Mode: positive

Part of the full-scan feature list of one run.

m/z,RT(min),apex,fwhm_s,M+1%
1569.487,0.94,3.1e1,2,-
189.038,0.94,3.1e1,3,-
143.032,0.94,2.6e1,4,-
900.195,0.95,6.6e1,2,-
109.029,0.95,6.4e1,3,-
364.068,0.95,5.3e1,3,-
366.110,0.95,5.0e1,4,-
1080.261,0.95,4.8e1,3,-
541.642,0.95,4.3e1,4,107
525.656,0.95,1.7e1,4,-
514.121,0.96,6.7e1,4,-
1066.324,0.96,5.8e1,3,-
371.077,0.96,1.8e1,3,-
1118.244,0.96,1.2e1,3,-
116.035,0.96,1.0e1,5,-
836.123,0.96,5.1e1,6,-
775.130,0.96,4.8e1,3,-
146.093,0.96,3.9e1,3,-
837.121,0.97,6.3e1,5,-
673.175,0.97,3.2e1,3,-
354.101,0.97,2.1e1,6,-
776.109,0.98,4.3e1,5,-
553.057,0.99,2.4e1,3,-
519.008,0.99,2.3e1,3,-
219.030,0.99,1.3e1,9,-
531.058,1.00,4.1e1,4,-
397.036,1.00,3.7e1,5,-
102.053,1.00,2.2e1,3,-
324.014,1.00,1.4e1,3,-
859.121,1.01,5.7e1,4,27
874.075,1.01,2.8e1,3,-
378.030,1.01,1.5e1,4,-
460.207,1.01,5.4e1,3,-
141.960,1.01,2.2e1,6,-
501.037,1.02,1.5e1,4,-
433.022,1.03,2.7e1,5,-
102.057,1.03,1.9e1,4,-
265.019,1.04,3.6e1,6,-
368.003,1.04,1.9e1,4,-
128.952,1.05,1.9e1,6,-
337.092,1.05,1.1e1,3,-
305.996,1.06,1.8e1,5,-
230.989,1.07,3.1e1,6,-
143.035,1.07,1.9e1,9,-
129.021,1.07,1.3e1,6,-
486.031,1.07,1.6e1,4,-
362.981,1.07,1.5e1,4,-
543.128,1.08,3.9e1,3,-
405.989,1.09,1.6e1,4,-
247.039,1.10,3.0e1,4,-
205.954,1.11,3.6e1,8,-
157.012,1.11,2.8e1,14,-
115.040,1.11,2.2e1,13,-
127.039,1.12,2.1e1,5,-
325.044,1.13,2.9e1,4,-
139.043,1.13,1.8e1,7,-
230.982,1.13,1.5e1,4,-
147.076,1.14,2.4e1,6,-
277.107,1.14,1.2e1,3,-
129.016,1.15,1.6e1,4,-
276.121,1.16,5.0e1,4,-
114.970,1.16,1.2e1,7,-
186.963,1.18,1.2e1,4,-
130.968,1.20,3.1e1,6,-
495.009,1.21,1.6e1,4,-
117.932,1.22,1.2e1,7,-
275.994,1.24,4.8e1,9,-
113.965,1.24,3.1e1,17,-
127.039,1.25,2.1e1,3,-
130.970,1.27,2.9e1,3,-
163.091,1.27,1.4e1,3,-
382.079,1.29,2.8e1,5,-
145.968,1.29,2.1e1,5,-
101.021,1.29,1.6e1,5,-
219.100,1.29,5.0e1,3,-
136.061,1.30,5.1e1,3,-
308.089,1.30,4.6e1,3,-
189.037,1.30,3.0e1,4,-
396.032,1.30,2.2e1,6,-
169.987,1.30,2.0e1,5,-
217.948,1.30,1.0e1,6,-
152.059,1.32,1.7e1,4,-
451.045,1.33,2.2e1,3,-
158.963,1.34,4.3e1,21,-
125.024,1.34,2.6e1,3,-
114.975,1.34,1.6e1,3,-
329.937,1.34,1.4e1,5,-
114.075,1.35,1.4e1,10,-
463.985,1.36,1.9e1,4,-
127.036,1.36,1.7e1,3,-
431.966,1.38,1.8e1,5,-
157.007,1.38,1.7e1,3,-
128.953,1.39,3.6e1,21,-
283.956,1.40,1.5e1,4,-
364.065,1.40,1.1e1,4,-
191.019,1.40,2.2e1,4,-
145.015,1.41,1.4e1,3,-
123.052,1.41,1.2e1,4,-
104.055,1.42,3.1e1,2,-
308.091,1.42,2.4e1,6,-
104.110,1.43,2.1e1,7,-
134.042,1.43,1.1e1,7,-
148.061,1.44,2.3e1,5,-
115.042,1.45,1.7e1,5,-
117.940,1.45,1.2e1,3,-
285.949,1.45,2.0e1,9,-
329.938,1.46,1.7e1,5,-
413.097,1.46,1.1e1,5,-
143.035,1.47,6.1e1,6,-
664.125,1.47,1.3e1,4,-
101.025,1.47,1.2e1,7,-
227.018,1.48,3.9e1,3,-
147.077,1.48,1.3e1,7,-
130.051,1.49,3.2e1,6,-
392.982,1.49,1.4e1,3,-
440.981,1.50,6.3e1,2,-
157.014,1.50,5.9e1,3,-
111.010,1.50,5.9e1,4,-
147.030,1.50,3.9e1,3,-
322.585,1.50,3.0e1,5,-
694.920,1.50,1.3e1,3,-
229.154,1.51,6.1e1,5,-
335.945,1.51,5.0e1,2,-
263.960,1.51,2.9e1,6,-
130.016,1.51,1.2e1,3,-
349.074,1.54,1.5e1,4,-
128.954,1.55,3.3e1,4,-
128.950,1.57,4.8e1,4,-
143.959,1.57,2.6e1,5,-
256.124,1.58,1.7e1,4,-
117.936,1.58,1.1e1,3,-
130.051,1.59,4.3e1,4,-
113.964,1.59,3.6e1,20,-
186.960,1.59,1.8e1,5,-
202.956,1.59,1.3e1,5,-
118.948,1.60,1.1e1,3,-
381.093,1.61,1.2e1,3,-
228.968,1.62,5.2e1,4,18
163.098,1.63,1.1e1,3,-
117.935,1.67,1.8e1,4,-
184.994,1.68,1.3e1,3,-
127.036,1.68,1.1e1,6,-
166.060,1.69,3.4e1,6,-
182.964,1.69,1.1e1,5,-
143.961,1.71,3.2e1,5,-
163.096,1.72,1.2e1,4,-
643.176,1.73,3.2e1,4,-
143.957,1.74,2.9e1,8,-
186.961,1.77,2.7e1,3,-
135.946,1.78,1.7e1,4,-
117.936,1.78,2.1e1,7,-
348.073,1.80,2.5e1,4,-
643.156,1.81,4.4e1,6,-
143.961,1.81,2.5e1,7,-
514.128,1.82,3.6e1,3,-
113.968,1.83,3.6e1,6,-
186.957,1.83,2.3e1,3,-
169.012,1.83,1.4e1,4,-
229.156,1.87,4.8e1,6,-
355.073,1.88,6.5e1,3,-
147.045,1.88,6.3e1,3,-
130.050,1.88,6.1e1,9,-
166.059,1.88,4.5e1,3,-
538.127,1.88,4.4e1,4,-
119.049,1.88,3.0e1,4,-
213.979,1.89,5.3e1,3,-
215.977,1.89,2.6e1,3,-
219.139,1.89,2.5e1,3,-
308.575,1.89,2.3e1,3,-
242.563,1.89,1.1e1,4,-
213.982,1.89,3.7e1,4,-
170.041,1.93,4.1e1,4,-
169.015,1.94,3.5e1,5,-
112.959,1.95,1.1e1,4,-
219.128,2.00,2.0e1,3,-
143.957,2.00,1.9e1,5,-
184.987,2.00,1.1e1,3,-
649.203,2.00,1.1e1,3,-
130.967,2.01,4.8e1,25,-
115.968,2.04,1.4e1,3,-
284.098,2.05,5.8e1,2,-
241.156,2.09,1.7e1,5,-
141.958,2.10,6.1e1,26,-
159.966,2.11,1.1e1,8,-
112.960,2.12,1.3e1,6,-
186.956,2.14,3.7e1,14,-
422.128,2.16,1.5e1,3,-
143.960,2.16,1.4e1,5,-
117.937,2.16,1.4e1,7,-
111.017,2.17,1.7e1,5,-
115.962,2.19,1.7e1,5,-
117.932,2.19,1.4e1,4,-
113.964,2.20,5.9e1,28,-
203.139,2.27,4.6e1,3,-
306.043,2.27,2.3e1,4,-
100.506,2.27,1.1e1,7,-
114.968,2.29,1.6e1,16,-
115.965,2.31,1.8e1,13,-
140.047,2.31,1.2e1,3,-
157.999,2.31,1.1e1,4,-
189.127,2.32,2.7e1,4,-
112.960,2.32,1.8e1,5,-
117.940,2.33,1.4e1,4,-
128.953,2.35,6.5e1,20,-
159.966,2.37,1.1e1,5,-
271.076,2.38,1.5e1,4,-
143.035,2.38,1.1e1,3,-
143.959,2.39,2.0e1,3,-
112.014,2.39,1.6e1,8,-
111.021,2.40,2.3e1,5,-
121.086,2.43,2.3e1,2,-
117.938,2.47,1.6e1,6,-
114.972,2.47,1.5e1,8,-
338.102,2.49,1.3e1,3,-
141.961,2.55,5.7e1,7,-
112.017,2.55,1.1e1,10,-
115.967,2.59,1.6e1,5,-
374.194,2.59,1.1e1,2,-
288.200,2.60,1.1e1,4,-
206.043,2.60,1.2e1,3,-
186.960,2.62,4.5e1,6,-
384.110,2.65,5.1e1,4,30
422.152,2.65,1.9e1,3,-
203.139,2.66,2.7e1,3,-
155.034,2.66,2.5e1,4,-
165.053,2.67,2.2e1,4,-
145.934,2.69,1.7e1,5,-
308.091,2.71,6.1e1,4,-
112.019,2.71,1.5e1,4,-
115.967,2.74,1.9e1,5,-
246.143,2.75,1.7e1,3,-
157.999,2.76,1.1e1,4,-
149.956,2.81,1.1e1,4,-
117.937,2.82,1.5e1,6,-
171.996,2.83,1.3e1,4,-
117.932,2.85,1.3e1,7,-
132.105,2.86,1.1e1,5,-
189.124,2.87,2.4e1,3,-
110.015,2.87,1.2e1,9,-
141.959,2.89,5.8e1,24,-
235.140,2.89,3.1e1,4,-
169.973,2.89,1.3e1,5,-
258.882,2.89,1.1e1,5,-
158.005,2.89,1.1e1,5,-
100.508,2.90,1.2e1,14,-
114.075,2.91,1.2e1,6,-
179.126,2.91,1.1e1,3,-
135.102,2.93,3.9e1,3,-
184.982,2.95,1.3e1,4,-
143.962,2.96,1.2e1,6,-
145.931,2.97,2.8e1,17,-
186.956,2.98,4.6e1,18,-
186.961,3.03,4.6e1,10,-
149.952,3.03,1.4e1,14,-
239.153,3.03,1.1e1,5,-
117.934,3.07,1.4e1,10,-
253.122,3.09,2.7e1,3,-
100.510,3.09,1.3e1,6,-
141.959,3.12,5.5e1,14,-
112.015,3.12,1.9e1,3,-
157.083,3.13,2.9e1,4,-
111.990,3.14,1.4e1,4,-
169.976,3.15,1.5e1,5,-
158.001,3.16,1.3e1,5,-
143.960,3.17,1.3e1,5,-
159.961,3.18,1.4e1,5,-
111.982,3.20,1.8e1,7,-
413.138,3.20,6.4e1,2,-
414.148,3.20,1.3e1,3,-
112.015,3.22,1.6e1,4,-
309.171,3.22,1.1e1,3,-
307.170,3.23,5.3e1,3,-
112.013,3.27,1.2e1,6,-
117.937,3.28,1.5e1,7,-
110.021,3.29,1.1e1,6,-
115.962,3.30,2.0e1,18,-
170.054,3.32,1.7e1,3,-
112.970,3.32,1.5e1,2,-
436.149,3.33,1.1e1,3,-
261.144,3.34,3.4e1,3,-
114.969,3.37,2.0e1,5,-
171.997,3.37,1.5e1,7,-
599.151,3.40,2.3e1,4,-
156.971,3.42,1.3e1,3,-
100.509,3.42,1.4e1,19,-
117.935,3.42,1.1e1,7,-
111.983,3.44,2.1e1,17,-
141.960,3.47,6.3e1,18,-
112.018,3.47,2.3e1,6,-
259.112,3.47,1.6e1,8,-
186.957,3.48,5.5e1,23,-
114.970,3.48,2.0e1,4,-
159.960,3.50,1.2e1,6,-
612.166,3.51,2.5e1,4,-
611.155,3.52,4.9e1,4,-
111.019,3.53,4.0e1,36,-
436.169,3.54,2.9e1,4,-
347.133,3.55,3.5e1,3,-
143.956,3.55,1.1e1,6,-
128.951,3.56,5.1e1,5,-
169.984,3.57,1.5e1,6,-
436.177,3.59,4.9e1,9,-
338.550,3.59,2.2e1,4,-
114.973,3.59,1.5e1,6,-
603.132,3.60,6.1e1,3,-
634.059,3.60,6.0e1,3,-
579.127,3.61,6.4e1,4,-
613.141,3.61,6.1e1,4,-
675.079,3.61,1.7e1,4,-
544.025,3.61,1.5e1,2,-
607.104,3.61,1.5e1,3,-
377.170,3.61,1.2e1,3,-
595.147,3.61,1.1e1,4,-
130.161,3.63,1.3e1,3,-
186.956,3.64,4.7e1,8,-
171.993,3.64,1.4e1,5,-
112.016,3.67,1.8e1,16,-
156.970,3.69,1.4e1,6,-
117.934,3.69,1.3e1,3,-
565.165,3.69,1.2e1,3,-
655.180,3.70,2.2e1,2,-
437.185,3.70,1.8e1,4,-
128.953,3.71,6.2e1,21,-
773.205,3.71,3.5e1,3,-
112.962,3.72,1.9e1,15,-
115.965,3.73,2.1e1,12,-
743.196,3.73,2.0e1,4,-
727.203,3.74,1.4e1,3,-
111.984,3.75,2.1e1,6,-
117.939,3.77,1.7e1,3,-
452.159,3.78,2.1e1,3,-
112.958,3.79,2.0e1,3,-
619.105,3.79,1.1e1,3,-
1215.192,3.80,3.5e1,3,-
608.101,3.81,6.2e1,3,-
607.604,3.81,4.6e1,6,-
608.618,3.81,2.9e1,2,-
1217.227,3.81,1.7e1,2,-
924.632,3.81,1.6e1,5,-
599.102,3.81,1.2e1,4,-
339.046,3.81,1.2e1,5,-
675.070,3.82,1.9e1,6,-
727.206,3.84,3.9e1,3,-
112.963,3.84,1.4e1,3,-
169.974,3.84,1.3e1,3,-
608.107,3.86,6.7e1,2,-
318.033,3.86,2.5e1,5,-
636.065,3.86,2.5e1,3,-
339.555,3.86,1.7e1,5,-
924.632,3.86,1.6e1,5,-
1215.216,3.86,4.5e1,3,-
582.868,3.86,3.4e1,2,-
600.107,3.87,4.5e1,3,-
207.138,3.87,2.3e1,3,-
1183.216,3.88,3.2e1,4,-
599.599,3.88,2.8e1,4,-
618.070,3.89,5.0e1,3,-
593.120,3.89,2.5e1,3,-
1228.222,3.91,2.4e1,2,-
663.067,3.91,2.2e1,6,-
209.153,3.92,4.2e1,2,-
451.128,3.92,1.9e1,5,-
110.020,3.92,1.4e1,13,-
615.164,3.93,4.9e1,3,-
545.044,3.93,3.7e1,4,-
333.040,3.93,3.1e1,4,-
669.065,3.95,1.9e1,5,-
758.234,3.97,2.3e1,5,-
727.204,3.98,2.8e1,5,-
112.012,3.98,1.7e1,6,-
171.993,3.98,1.6e1,11,-
115.964,3.98,1.6e1,6,-
169.971,3.98,1.2e1,4,-
582.157,4.00,3.2e1,3,-
338.066,4.00,1.3e1,6,-
100.507,4.00,1.2e1,5,-
114.976,4.02,1.2e1,4,-
209.154,4.03,4.2e1,3,-
127.073,4.03,1.3e1,4,-
111.982,4.04,2.4e1,7,-
159.964,4.05,1.6e1,3,-
596.170,4.05,1.4e1,3,-
149.953,4.05,1.2e1,5,-
433.116,4.07,4.5e1,5,-
330.549,4.07,2.3e1,4,-
478.557,4.08,2.5e1,3,-
1069.101,4.08,6.4e1,3,-
1407.185,4.08,3.7e1,2,-
143.957,4.08,1.1e1,4,-
293.067,4.09,4.5e1,4,-
1071.120,4.09,1.6e1,4,-
502.019,4.11,1.3e1,3,-
151.039,4.12,1.9e1,4,-
472.086,4.12,1.1e1,3,-
114.974,4.13,1.2e1,5,-
112.959,4.14,1.6e1,4,-
592.236,4.15,1.2e1,3,-
1182.210,4.16,6.3e1,4,-
330.550,4.16,4.4e1,4,33
1151.281,4.16,3.6e1,4,-
